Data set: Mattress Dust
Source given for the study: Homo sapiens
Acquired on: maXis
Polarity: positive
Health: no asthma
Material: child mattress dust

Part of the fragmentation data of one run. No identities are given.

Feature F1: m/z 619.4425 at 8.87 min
intense: 619.442

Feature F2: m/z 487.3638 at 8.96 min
intense: 487.363

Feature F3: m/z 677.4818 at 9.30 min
intense: 677.477 | faint: 283.262

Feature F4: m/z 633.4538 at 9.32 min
intense: 633.455 | faint: 631.442

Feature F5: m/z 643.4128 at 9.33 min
intense: 643.412 | faint: 377.212	133.085	144.074

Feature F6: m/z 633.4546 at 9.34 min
intense: 633.455 | faint: 633.337

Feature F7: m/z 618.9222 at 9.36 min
intense: 166.088	177.111	221.138	144.078	188.100	421.246	133.085	377.210	333.191 | moderate: 210.114	616.391

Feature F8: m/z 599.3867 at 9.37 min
intense: 599.387 | faint: 144.077	177.113	166.086	596.375	333.189	221.139

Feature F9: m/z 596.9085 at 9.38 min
intense: 377.215	166.092	133.087	177.111	144.076 | moderate: 210.116	569.309	457.310

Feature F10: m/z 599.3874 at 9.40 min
intense: 599.386 | faint: 133.087	377.207	166.093	144.078	188.102	177.110	596.875	333.190

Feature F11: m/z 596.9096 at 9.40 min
intense: 177.111	144.077	188.101	133.086	166.090	221.135	377.215

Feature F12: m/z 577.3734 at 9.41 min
intense: 577.372 | faint: 575.402	333.187	166.090	377.208	177.113	569.316	421.234	188.101	133.086	574.369
